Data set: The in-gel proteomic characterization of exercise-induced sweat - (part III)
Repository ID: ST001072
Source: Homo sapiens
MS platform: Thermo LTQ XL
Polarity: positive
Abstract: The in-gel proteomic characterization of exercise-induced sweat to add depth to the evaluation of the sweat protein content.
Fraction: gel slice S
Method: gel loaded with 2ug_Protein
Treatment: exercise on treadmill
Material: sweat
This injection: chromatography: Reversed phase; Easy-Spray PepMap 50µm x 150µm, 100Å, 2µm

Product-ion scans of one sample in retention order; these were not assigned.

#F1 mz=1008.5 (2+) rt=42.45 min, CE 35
- 758.5, 30
- 836.5, 52
- 837.3, 71
- 845.6, 25
- 932.6, 71
- 933.7, 34
- 942.4, 21
- 951.4, 100
- 952.3, 21
- 971.6, 49
- 972.6, 31
- 991.4, 22
- 1045.7, 61
- 1046.9, 28
- 1084.5, 22
- 1201.7, 64
- 1202.8, 24
- 1314.9, 22

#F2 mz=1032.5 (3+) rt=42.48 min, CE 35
- 515.4, 13
- 602.5, 10
- 939.0, 13
- 970.2, 7
- 976.5, 15
- 982.4, 42
- 988.5, 19
- 1013.7, 15
- 1014.7, 17
- 1016.6, 6
- 1147.3, 7
- 1204.0, 22
- 1238.6, 10
- 1247.6, 60
- 1251.6, 6
- 1282.1, 24
- 1291.1, 100
- 1416.8, 8

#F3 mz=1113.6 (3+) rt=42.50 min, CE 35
- 758.6, 20
- 836.8, 15
- 845.5, 14
- 932.5, 19
- 951.1, 16
- 951.9, 16
- 959.3, 40
- 998.8, 13
- 1004.9, 18
- 1045.7, 22
- 1201.9, 43
- 1204.0, 22
- 1259.1, 17
- 1420.9, 14
- 1428.9, 19
- 1429.7, 15
- 1437.9, 100
- 1438.8, 57

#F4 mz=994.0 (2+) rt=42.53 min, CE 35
- 853.2, 29
- 862.4, 48
- 910.1, 41
- 919.0, 88
- 928.0, 58
- 958.6, 50
- 965.0, 35
- 966.5, 30
- 975.9, 84
- 976.8, 95
- 981.4, 34
- 1153.8, 42
- 1157.6, 100
- 1185.7, 32
- 1298.8, 44
- 1385.9, 49
- 1454.7, 40
- 1472.9, 72

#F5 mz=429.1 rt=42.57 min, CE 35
- 318.9, 5
- 341.1, 100
- 358.6, 10
- 410.3, 5
- 411.1, 11

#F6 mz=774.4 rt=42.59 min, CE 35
- 496.1, 6
- 611.2, 51
- 629.2, 100
- 710.8, 4
- 742.5, 11
- 753.8, 4
- 755.8, 17
- 756.7, 7

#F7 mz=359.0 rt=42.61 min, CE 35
- 245.1, 4
- 265.0, 7
- 268.1, 6
- 269.1, 16
- 270.1, 19
- 271.0, 5
- 286.9, 5
- 315.1, 8
- 323.1, 6
- 327.1, 12
- 331.2, 6
- 340.3, 14
- 341.1, 100
- 342.2, 6

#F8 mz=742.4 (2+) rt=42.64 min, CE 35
- 537.0, 19
- 619.8, 21
- 628.1, 20
- 649.9, 28
- 654.0, 25
- 655.2, 19
- 658.9, 65
- 659.9, 31
- 660.8, 42
- 667.3, 21
- 668.1, 81
- 669.0, 100
- 676.1, 18
- 682.8, 21
- 706.1, 22
- 714.4, 17
- 723.8, 64
- 724.6, 60

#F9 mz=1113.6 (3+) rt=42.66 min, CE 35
- 836.8, 14
- 932.6, 11
- 933.6, 11
- 951.5, 16
- 953.0, 10
- 958.7, 10
- 959.6, 16
- 998.9, 18
- 1038.9, 11
- 1045.6, 20
- 1095.5, 13
- 1148.5, 10
- 1201.7, 56
- 1258.3, 12
- 1429.1, 25
- 1429.8, 10
- 1437.8, 100
- 1438.7, 32

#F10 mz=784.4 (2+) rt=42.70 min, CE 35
- 425.3, 26
- 554.3, 40
- 691.3, 20
- 717.4, 76
- 720.3, 19
- 766.5, 15
- 830.5, 44
- 833.6, 19
- 851.4, 36
- 977.6, 34
- 1014.5, 26
- 1064.7, 28
- 1103.7, 16
- 1121.7, 100
- 1143.5, 21
- 1234.8, 30
- 1306.6, 21
- 1393.7, 16

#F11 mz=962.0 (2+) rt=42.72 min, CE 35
- 666.1, 11
- 798.5, 10
- 803.1, 10
- 840.9, 11
- 893.5, 16
- 896.8, 32
- 903.6, 15
- 905.5, 23
- 931.3, 11
- 936.3, 24
- 939.5, 26
- 943.9, 24
- 944.8, 100
- 948.1, 20
- 1144.9, 9
- 1204.2, 16
- 1252.9, 9
- 1277.7, 9

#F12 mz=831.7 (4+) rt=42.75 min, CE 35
- 605.7, 18
- 651.1, 17
- 653.2, 19
- 758.6, 43
- 759.7, 20
- 760.7, 17
- 773.1, 36
- 780.3, 28
- 813.6, 23
- 814.5, 27
- 816.5, 20
- 817.3, 17
- 818.7, 100
- 1001.6, 66
- 1002.4, 37
- 1058.4, 40
- 1069.3, 18
- 1284.1, 17

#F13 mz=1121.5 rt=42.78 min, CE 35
- 425.4, 17
- 554.4, 5
- 679.4, 9
- 700.5, 7
- 717.3, 6
- 830.7, 5
- 842.4, 5
- 977.6, 5
- 1056.6, 10
- 1073.6, 10
- 1085.7, 15
- 1086.6, 14
- 1091.8, 13
- 1103.1, 16
- 1103.7, 100
- 1104.7, 46

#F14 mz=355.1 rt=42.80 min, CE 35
- 267.0, 100
- 284.9, 17
- 337.0, 5
- 339.1, 4

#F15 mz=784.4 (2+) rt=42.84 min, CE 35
- 425.3, 24
- 554.4, 43
- 691.6, 22
- 717.5, 83
- 720.3, 15
- 766.6, 26
- 830.4, 47
- 833.5, 17
- 851.5, 37
- 977.6, 34
- 1014.5, 33
- 1064.7, 32
- 1103.8, 19
- 1121.6, 100
- 1143.6, 23
- 1234.8, 27
- 1306.6, 21
- 1393.7, 17

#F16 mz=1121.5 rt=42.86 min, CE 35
- 425.2, 22
- 679.4, 10
- 842.5, 8
- 960.6, 8
- 977.7, 17
- 1007.3, 7
- 1045.7, 12
- 1073.6, 12
- 1085.4, 7
- 1086.5, 22
- 1091.2, 8
- 1091.8, 14
- 1099.5, 14
- 1103.1, 43
- 1103.7, 100
- 1104.6, 55
- 1106.7, 10
- 1109.5, 8

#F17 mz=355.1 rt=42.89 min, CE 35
- 267.1, 100
- 284.9, 15
- 337.1, 6
- 339.2, 4

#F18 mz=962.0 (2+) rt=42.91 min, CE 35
- 846.7, 16
- 896.5, 26
- 897.3, 19
- 899.4, 14
- 903.7, 21
- 905.6, 31
- 912.4, 13
- 939.3, 28
- 941.7, 14
- 943.0, 30
- 944.6, 100
- 945.2, 31
- 949.4, 26
- 1144.7, 21
- 1168.9, 17
- 1204.1, 39
- 1205.2, 15
- 1372.9, 16

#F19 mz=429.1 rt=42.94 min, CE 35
- 318.9, 6
- 341.0, 100
- 358.6, 9
- 410.3, 5
- 411.0, 11

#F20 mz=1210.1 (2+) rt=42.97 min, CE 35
- 515.3, 28
- 958.6, 41
- 1070.5, 27
- 1079.0, 30
- 1087.9, 28
- 1127.1, 69
- 1135.5, 100
- 1144.1, 52
- 1144.7, 37
- 1183.9, 39
- 1192.7, 68
- 1193.5, 64
- 1730.8, 25
- 1818.0, 36
- 1887.0, 33
- 1888.1, 34
- 1905.1, 55
- 1906.1, 34

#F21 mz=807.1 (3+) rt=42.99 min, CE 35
- 515.4, 31
- 602.5, 9
- 757.2, 100
- 763.2, 20
- 789.3, 24
- 790.2, 9
- 795.3, 37
- 797.6, 9
- 866.3, 14
- 900.8, 10
- 909.6, 55
- 944.3, 45
- 953.2, 99
- 1037.1, 10
- 1078.8, 25
- 1087.5, 33
- 1135.2, 10
- 1144.3, 35

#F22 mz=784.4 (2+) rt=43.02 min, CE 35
- 425.2, 20
- 554.4, 29
- 691.4, 22
- 717.4, 75
- 720.4, 17
- 738.3, 16
- 765.6, 17
- 766.5, 39
- 830.6, 39
- 851.3, 31
- 977.6, 26
- 1014.5, 19
- 1064.6, 26
- 1103.5, 15
- 1121.7, 100
- 1143.6, 22
- 1234.9, 23
- 1393.7, 14

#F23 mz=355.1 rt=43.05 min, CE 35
- 267.0, 100
- 285.0, 15
- 337.2, 5
- 339.1, 4

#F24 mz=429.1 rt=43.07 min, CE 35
- 319.0, 6
- 341.0, 100
- 358.5, 11
- 410.2, 5
- 411.0, 14

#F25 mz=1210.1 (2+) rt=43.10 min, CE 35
- 515.4, 25
- 958.7, 36
- 1079.0, 28
- 1126.6, 84
- 1127.4, 31
- 1135.2, 43
- 1135.8, 93
- 1144.3, 73
- 1184.0, 26
- 1184.9, 25
- 1191.5, 30
- 1192.3, 27
- 1193.0, 100
- 1730.9, 31
- 1819.1, 29
- 1887.0, 38
- 1905.1, 42
- 1906.1, 27

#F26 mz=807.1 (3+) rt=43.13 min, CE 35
- 515.3, 38
- 602.5, 17
- 740.6, 13
- 757.2, 88
- 763.1, 42
- 776.6, 16
- 788.5, 17
- 789.4, 45
- 790.3, 15
- 795.3, 19
- 797.6, 13
- 909.6, 55
- 944.3, 39
- 953.2, 100
- 1078.5, 15
- 1079.2, 15
- 1087.7, 25
- 1144.4, 32

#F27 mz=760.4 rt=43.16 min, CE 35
- 383.2, 10
- 443.2, 11
- 496.1, 8
- 530.3, 8
- 546.3, 6
- 593.4, 4
- 601.3, 6
- 610.8, 5
- 611.4, 75
- 629.3, 100
- 724.0, 8
- 741.6, 14
- 742.5, 19

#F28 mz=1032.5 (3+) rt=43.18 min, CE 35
- 515.3, 13
- 602.3, 5
- 944.9, 8
- 982.8, 36
- 1014.9, 10
- 1147.3, 7
- 1204.2, 23
- 1247.7, 50
- 1248.4, 15
- 1273.4, 6
- 1281.8, 7
- 1282.5, 15
- 1290.5, 7
- 1291.3, 100
- 1375.1, 7
- 1416.4, 8
- 1425.8, 10
- 1543.2, 5

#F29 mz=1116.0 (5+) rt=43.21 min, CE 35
- 914.5, 68
- 951.1, 37
- 964.6, 37
- 1045.7, 38
- 1056.6, 47
- 1083.8, 38
- 1093.7, 35
- 1099.8, 55
- 1101.5, 36
- 1103.6, 100
- 1171.1, 34
- 1175.6, 41
- 1201.1, 40
- 1203.0, 35
- 1229.3, 44
- 1267.4, 41
- 1285.9, 40
- 1343.7, 37

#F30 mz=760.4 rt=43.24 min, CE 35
- 383.1, 11
- 443.4, 7
- 496.3, 5
- 512.3, 6
- 530.4, 8
- 593.3, 13
- 601.5, 5
- 611.2, 86
- 629.3, 100
- 723.5, 5
- 724.5, 5
- 741.7, 14
- 742.4, 23

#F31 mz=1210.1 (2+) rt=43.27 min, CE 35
- 958.7, 33
- 1069.9, 20
- 1079.3, 20
- 1126.5, 33
- 1135.6, 66
- 1144.4, 61
- 1165.4, 22
- 1184.2, 59
- 1191.6, 43
- 1192.3, 34
- 1192.9, 100
- 1193.7, 25
- 1658.0, 23
- 1817.9, 24
- 1887.1, 43
- 1887.9, 23
- 1905.0, 73
- 1906.0, 32

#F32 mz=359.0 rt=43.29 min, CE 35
- 264.8, 6
- 268.0, 4
- 269.0, 15
- 270.0, 18
- 270.9, 10
- 286.8, 4
- 299.1, 4
- 315.2, 6
- 323.1, 5
- 327.0, 10
- 339.0, 6
- 340.3, 22
- 341.1, 100
- 342.2, 10
- 359.0, 5

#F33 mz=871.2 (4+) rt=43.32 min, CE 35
- 544.4, 44
- 545.1, 21
- 728.6, 16
- 766.4, 27
- 799.2, 67
- 838.8, 17
- 839.8, 16
- 843.4, 16
- 853.1, 18
- 853.9, 14
- 855.9, 16
- 1055.7, 39
- 1087.7, 55
- 1088.7, 27
- 1148.6, 26
- 1149.3, 27
- 1198.1, 64
- 1198.9, 100

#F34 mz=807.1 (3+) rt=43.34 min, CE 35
- 515.5, 21
- 757.3, 100
- 758.3, 17
- 763.0, 30
- 763.7, 18
- 770.8, 26
- 777.7, 22
- 783.8, 28
- 788.7, 44
- 789.5, 65
- 795.2, 22
- 798.3, 25
- 900.7, 19
- 909.8, 53
- 944.4, 43
- 953.1, 60
- 1087.7, 32
- 1144.3, 24

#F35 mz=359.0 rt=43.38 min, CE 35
- 268.2, 5
- 269.1, 10
- 270.0, 13
- 271.1, 6
- 315.2, 6
- 327.1, 10
- 341.0, 100
- 342.1, 6

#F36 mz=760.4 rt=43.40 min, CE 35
- 383.2, 5
- 443.0, 5
- 496.3, 6
- 530.4, 7
- 546.1, 7
- 593.4, 6
- 601.2, 5
- 611.3, 80
- 623.9, 5
- 628.7, 6
- 629.3, 100
- 700.7, 6
- 724.6, 6
- 728.5, 9
- 729.2, 9
- 741.8, 24
- 742.5, 21
- 743.4, 6

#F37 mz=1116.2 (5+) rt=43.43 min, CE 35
- 902.5, 22
- 959.7, 24
- 960.6, 20
- 1044.2, 20
- 1099.7, 26
- 1100.5, 38
- 1103.5, 100
- 1104.2, 20
- 1175.8, 34
- 1184.8, 47
- 1200.8, 37
- 1209.8, 24
- 1220.9, 20
- 1229.5, 49
- 1257.7, 38
- 1258.8, 25
- 1343.9, 20
- 1344.7, 20

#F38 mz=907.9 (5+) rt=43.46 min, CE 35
- 858.3, 50
- 871.0, 22
- 882.4, 27
- 886.6, 31
- 888.1, 40
- 889.2, 56
- 891.0, 26
- 892.3, 25
- 893.3, 20
- 895.2, 42
- 1037.8, 75
- 1061.7, 20
- 1066.0, 66
- 1094.2, 100
- 1094.9, 27
- 1111.0, 25
- 1129.9, 22
- 1138.2, 18

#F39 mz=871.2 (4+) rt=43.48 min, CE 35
- 544.4, 49
- 545.1, 21
- 728.5, 10
- 760.2, 13
- 799.3, 48
- 839.0, 13
- 839.8, 12
- 853.0, 12
- 853.9, 12
- 971.8, 28
- 1055.6, 10
- 1079.1, 12
- 1087.7, 66
- 1088.7, 16
- 1148.6, 35
- 1149.4, 10
- 1198.3, 100
- 1199.1, 23

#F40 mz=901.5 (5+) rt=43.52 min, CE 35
- 854.0, 22
- 857.9, 8
- 858.5, 30
- 875.3, 12
- 881.9, 21
- 882.6, 16
- 889.3, 10
- 961.6, 27
- 968.2, 9
- 1000.9, 11
- 1029.6, 8
- 1033.6, 25
- 1057.5, 8
- 1061.9, 34
- 1090.3, 100
- 1110.5, 25
- 1138.3, 22
- 1144.3, 23

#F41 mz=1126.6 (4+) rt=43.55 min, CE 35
- 910.2, 46
- 1052.2, 78
- 1109.8, 34
- 1203.8, 39
- 1209.8, 69
- 1220.6, 33
- 1242.8, 80
- 1275.5, 49
- 1281.1, 84
- 1291.1, 62
- 1296.6, 50
- 1297.2, 56
- 1318.8, 56
- 1334.4, 100
- 1344.0, 70
- 1356.9, 54
- 1378.4, 54
- 1416.0, 39

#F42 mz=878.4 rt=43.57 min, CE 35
- 551.3, 8
- 650.3, 7
- 664.3, 12
- 692.5, 8
- 741.5, 7
- 747.5, 8
- 761.4, 10
- 762.5, 6
- 763.5, 9
- 764.6, 12
- 765.4, 51
- 779.4, 18
- 833.5, 20
- 843.6, 18
- 850.5, 62
- 859.9, 24
- 860.6, 80
- 861.6, 100

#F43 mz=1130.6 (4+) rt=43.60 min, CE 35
- 917.8, 51
- 1055.7, 61
- 1056.5, 42
- 1110.6, 45
- 1114.8, 82
- 1115.6, 61
- 1154.0, 70
- 1177.3, 45
- 1214.8, 91
- 1247.4, 70
- 1248.3, 45
- 1285.9, 100
- 1286.7, 51
- 1297.0, 85
- 1324.0, 72
- 1343.8, 83
- 1361.8, 53
- 1362.7, 64

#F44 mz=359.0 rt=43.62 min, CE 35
- 245.0, 4
- 265.1, 4
- 268.3, 5
- 269.1, 10
- 270.1, 19
- 271.1, 7
- 312.9, 5
- 315.0, 5
- 317.9, 5
- 327.0, 9
- 339.3, 5
- 341.0, 100
- 342.1, 9
- 359.0, 9

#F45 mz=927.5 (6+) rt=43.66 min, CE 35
- 758.5, 30
- 854.3, 74
- 858.7, 52
- 890.0, 32
- 903.1, 37
- 904.1, 44
- 905.6, 32
- 908.5, 100
- 909.8, 44
- 911.2, 42
- 953.2, 30
- 1008.7, 40
- 1033.4, 54
- 1110.6, 41
- 1129.8, 49
- 1144.6, 35
- 1179.5, 45
- 1201.4, 44

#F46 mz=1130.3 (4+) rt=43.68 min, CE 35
- 918.0, 35
- 1055.9, 47
- 1110.7, 61
- 1115.3, 51
- 1214.2, 54
- 1215.0, 44
- 1247.4, 37
- 1248.2, 57
- 1279.9, 47
- 1285.5, 68
- 1286.2, 100
- 1286.9, 38
- 1296.7, 36
- 1324.1, 66
- 1334.9, 58
- 1343.6, 56
- 1344.5, 35
- 1362.2, 43

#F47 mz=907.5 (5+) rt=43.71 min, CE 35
- 858.3, 44
- 859.0, 73
- 861.1, 33
- 875.2, 46
- 878.0, 35
- 882.2, 41
- 886.2, 44
- 890.2, 65
- 893.4, 40
- 895.8, 40
- 968.6, 42
- 989.8, 37
- 1037.7, 39
- 1066.2, 38
- 1094.4, 100
- 1110.7, 37
- 1138.9, 37
- 1144.3, 59

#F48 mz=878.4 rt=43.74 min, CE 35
- 551.4, 14
- 664.6, 9
- 746.3, 9
- 747.5, 8
- 760.7, 7
- 761.4, 18
- 765.4, 50
- 779.6, 9
- 832.3, 11
- 833.4, 18
- 834.7, 8
- 842.2, 7
- 843.7, 26
- 850.5, 57
- 859.8, 27
- 860.6, 88
- 861.5, 100
- 863.9, 7

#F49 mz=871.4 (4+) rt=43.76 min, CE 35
- 489.3, 5
- 494.5, 5
- 512.5, 8
- 544.5, 9
- 626.4, 39
- 627.4, 6
- 697.4, 16
- 707.5, 8
- 725.4, 100
- 743.4, 12
- 799.0, 7
- 799.7, 6
- 853.0, 5
- 853.6, 26
- 971.7, 7
- 1087.7, 13
- 1149.0, 9
- 1198.3, 20

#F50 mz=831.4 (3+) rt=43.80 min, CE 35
- 436.5, 5
- 496.3, 6
- 516.4, 11
- 567.4, 10
- 636.1, 8
- 644.5, 11
- 714.5, 8
- 774.9, 11
- 782.5, 7
- 801.6, 6
- 890.3, 33
- 963.8, 78
- 990.7, 6
- 999.3, 100
- 1055.8, 69
- 1112.4, 41
- 1161.9, 10
- 1205.6, 9

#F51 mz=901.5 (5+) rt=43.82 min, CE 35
- 854.0, 14
- 858.5, 30
- 870.4, 11
- 875.2, 14
- 878.0, 15
- 882.2, 26
- 883.5, 13
- 889.2, 14
- 961.5, 18
- 968.4, 12
- 1057.8, 10
- 1062.0, 31
- 1086.0, 12
- 1090.2, 100
- 1110.5, 29
- 1138.2, 14
- 1139.0, 10
- 1144.2, 16

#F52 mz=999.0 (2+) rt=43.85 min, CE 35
- 512.4, 24
- 838.0, 21
- 871.6, 100
- 872.6, 47
- 890.0, 31
- 949.3, 23
- 966.3, 23
- 981.6, 54
- 1031.5, 69
- 1032.6, 32
- 1126.6, 23
- 1142.7, 62
- 1269.8, 23
- 1270.7, 43
- 1271.7, 25
- 1287.7, 42
- 1400.7, 55
- 1401.8, 38

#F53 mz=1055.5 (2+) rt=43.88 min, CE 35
- 512.3, 34
- 871.5, 73
- 872.7, 26
- 951.5, 24
- 963.9, 26
- 982.8, 25
- 1031.7, 100
- 1032.7, 34
- 1037.8, 32
- 1038.7, 25
- 1142.6, 76
- 1239.6, 30
- 1240.6, 28
- 1270.8, 50
- 1287.7, 29
- 1400.8, 67
- 1401.9, 25
- 1564.9, 35

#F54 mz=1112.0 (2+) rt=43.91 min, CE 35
- 871.5, 100
- 872.7, 41
- 952.5, 35
- 958.5, 40
- 999.4, 51
- 1031.6, 55
- 1032.5, 40
- 1094.6, 73
- 1095.6, 62
- 1099.9, 50
- 1142.6, 62
- 1192.6, 50
- 1193.9, 35
- 1224.7, 43
- 1270.8, 61
- 1334.5, 45
- 1400.7, 74
- 1779.1, 36

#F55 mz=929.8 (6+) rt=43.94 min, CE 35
- 758.5, 83
- 854.2, 41
- 858.6, 39
- 882.2, 39
- 903.6, 85
- 907.0, 100
- 960.7, 78
- 968.3, 36
- 999.3, 32
- 1110.6, 45
- 1133.4, 42
- 1137.9, 33
- 1138.7, 42
- 1144.3, 73
- 1161.8, 34
- 1183.4, 33
- 1200.7, 52
- 1205.2, 91

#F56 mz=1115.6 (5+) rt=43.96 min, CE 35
- 845.4, 16
- 959.3, 21
- 964.4, 24
- 1056.3, 23
- 1094.6, 16
- 1099.1, 58
- 1099.9, 70
- 1103.3, 100
- 1184.2, 22
- 1200.4, 26
- 1212.9, 24
- 1229.0, 46
- 1257.4, 25
- 1285.8, 24
- 1335.1, 16
- 1343.2, 15
- 1344.0, 19
- 1445.7, 22

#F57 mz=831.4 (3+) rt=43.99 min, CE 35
- 496.2, 8
- 516.5, 10
- 567.3, 8
- 635.8, 9
- 644.3, 10
- 701.2, 10
- 714.4, 10
- 782.6, 8
- 801.4, 6
- 890.0, 21
- 890.6, 12
- 963.6, 53
- 964.2, 24
- 999.3, 100
- 1055.9, 57
- 1112.4, 43
- 1161.8, 10
- 1205.7, 7

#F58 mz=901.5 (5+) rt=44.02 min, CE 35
- 850.1, 15
- 853.8, 20
- 858.5, 31
- 870.3, 75
- 875.4, 14
- 878.7, 14
- 882.2, 36
- 882.8, 12
- 961.5, 22
- 1034.0, 15
- 1062.0, 36
- 1086.1, 19
- 1090.3, 100
- 1110.2, 12
- 1110.8, 20
- 1123.1, 13
- 1138.5, 46
- 1144.3, 20

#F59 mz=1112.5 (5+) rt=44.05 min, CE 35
- 932.6, 31
- 952.4, 36
- 959.1, 57
- 1053.6, 51
- 1095.8, 34
- 1096.9, 66
- 1099.7, 46
- 1100.6, 100
- 1171.7, 58
- 1196.8, 48
- 1220.4, 46
- 1221.2, 31
- 1224.8, 50
- 1225.4, 94
- 1253.8, 38
- 1282.0, 77
- 1297.1, 33
- 1343.5, 46

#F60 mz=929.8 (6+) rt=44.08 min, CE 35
- 758.6, 97
- 858.6, 65
- 882.3, 45
- 903.5, 82
- 907.1, 97
- 960.7, 100
- 998.5, 44
- 999.2, 37
- 1110.6, 32
- 1133.5, 61
- 1138.3, 48
- 1144.3, 82
- 1161.7, 53
- 1182.1, 53
- 1183.6, 49
- 1200.8, 94
- 1205.2, 93
- 1296.7, 37

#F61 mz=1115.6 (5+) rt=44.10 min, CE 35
- 958.9, 17
- 964.2, 26
- 1056.4, 32
- 1098.9, 21
- 1099.8, 82
- 1102.8, 16
- 1103.4, 100
- 1159.5, 17
- 1175.8, 24
- 1184.3, 26
- 1200.5, 26
- 1213.1, 35
- 1224.7, 22
- 1229.2, 42
- 1257.1, 29
- 1343.3, 22
- 1344.1, 21
- 1445.7, 15

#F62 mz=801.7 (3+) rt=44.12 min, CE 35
- 469.4, 19
- 547.9, 11
- 580.4, 5
- 597.4, 11
- 604.4, 7
- 632.9, 6
- 724.0, 18
- 733.0, 6
- 783.5, 5
- 790.1, 7
- 895.3, 6
- 904.1, 19
- 939.6, 17
- 968.2, 39
- 1041.7, 22
- 1106.4, 15
- 1115.3, 100
- 1196.7, 5

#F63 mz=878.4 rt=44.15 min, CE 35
- 480.4, 7
- 551.3, 11
- 664.4, 11
- 692.4, 9
- 761.4, 15
- 763.4, 14
- 764.6, 11
- 765.4, 45
- 779.6, 11
- 832.7, 7
- 833.5, 12
- 834.5, 8
- 843.5, 15
- 849.9, 12
- 850.6, 46
- 859.8, 13
- 860.6, 77
- 861.5, 100

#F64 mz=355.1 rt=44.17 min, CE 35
- 267.0, 100
- 284.9, 15
- 337.1, 5

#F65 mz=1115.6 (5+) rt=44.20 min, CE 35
- 844.8, 14
- 943.0, 13
- 964.4, 24
- 1056.5, 20
- 1099.2, 27
- 1100.0, 57
- 1102.6, 12
- 1103.4, 100
- 1175.5, 16
- 1200.3, 24
- 1213.1, 21
- 1229.2, 35
- 1256.7, 12
- 1257.5, 21
- 1269.8, 12
- 1285.5, 15
- 1343.5, 22
- 1445.7, 13

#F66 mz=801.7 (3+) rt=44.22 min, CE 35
- 469.3, 19
- 547.8, 11
- 580.4, 5
- 597.3, 11
- 604.6, 5
- 676.6, 5
- 724.0, 14
- 783.6, 6
- 790.2, 5
- 904.1, 26
- 939.5, 13
- 959.3, 10
- 967.8, 8
- 968.4, 32
- 1041.6, 18
- 1106.4, 13
- 1115.3, 100
- 1196.8, 7

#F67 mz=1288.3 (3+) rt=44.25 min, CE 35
- 1201.1, 27
- 1201.8, 17
- 1207.1, 66
- 1244.8, 77
- 1270.9, 29
- 1271.8, 26
- 1351.5, 28
- 1401.0, 100
- 1457.4, 38
- 1458.0, 44
- 1521.8, 43
- 1522.6, 60
- 1607.8, 25
- 1672.3, 31
- 1736.3, 44
- 1808.8, 23
- 1809.8, 34
- 1810.6, 16

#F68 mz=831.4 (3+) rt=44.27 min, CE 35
- 516.4, 8
- 567.3, 8
- 635.7, 7
- 644.4, 11
- 714.5, 11
- 775.0, 8
- 782.6, 11
- 801.6, 8
- 890.0, 22
- 890.7, 13
- 963.8, 84
- 990.3, 7
- 999.3, 100
- 1055.9, 74
- 1112.1, 24
- 1112.8, 25
- 1205.6, 7
- 1461.8, 8

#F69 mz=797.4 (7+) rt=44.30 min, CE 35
- 711.0, 33
- 755.7, 48
- 756.6, 29
- 758.6, 75
- 759.6, 29
- 775.1, 57
- 776.9, 31
- 777.9, 47
- 779.2, 100
- 781.0, 46
- 858.6, 49
- 881.1, 38
- 903.6, 52
- 907.4, 96
- 910.9, 44
- 960.4, 36
- 1133.7, 29
- 1138.3, 45

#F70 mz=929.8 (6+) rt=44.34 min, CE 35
- 758.5, 73
- 854.0, 48
- 858.5, 65
- 896.6, 30
- 903.4, 63
- 907.0, 100
- 915.4, 32
- 960.7, 52
- 998.5, 47
- 1110.7, 42
- 1133.5, 63
- 1138.1, 55
- 1144.3, 64
- 1161.8, 44
- 1182.1, 35
- 1200.9, 59
- 1205.3, 76
- 1296.7, 29

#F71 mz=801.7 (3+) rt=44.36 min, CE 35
- 469.5, 18
- 547.9, 9
- 597.4, 13
- 604.4, 7
- 676.4, 5
- 724.1, 14
- 733.0, 6
- 783.6, 23
- 784.5, 7
- 790.0, 7
- 904.1, 13
- 939.6, 19
- 968.3, 36
- 1041.7, 25
- 1106.4, 16
- 1114.8, 10
- 1115.4, 100
- 1196.7, 8

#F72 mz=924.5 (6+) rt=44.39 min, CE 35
- 758.5, 51
- 780.3, 73
- 849.8, 40
- 882.1, 43
- 896.8, 44
- 906.2, 65
- 911.7, 47
- 963.9, 45
- 991.8, 51
- 992.5, 73
- 1000.1, 54
- 1106.9, 60
- 1138.3, 81
- 1139.2, 62
- 1144.4, 45
- 1170.8, 43
- 1192.2, 49
- 1196.9, 100

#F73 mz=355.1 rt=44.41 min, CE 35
- 267.0, 100
- 284.9, 17
- 337.1, 7
- 339.1, 5

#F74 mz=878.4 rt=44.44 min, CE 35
- 480.3, 7
- 551.3, 15
- 664.6, 16
- 692.5, 10
- 747.5, 11
- 761.7, 8
- 763.5, 14
- 764.8, 11
- 765.6, 43
- 779.5, 13
- 833.5, 17
- 843.4, 22
- 849.9, 25
- 850.6, 45
- 856.8, 7
- 859.7, 21
- 860.5, 94
- 861.5, 100
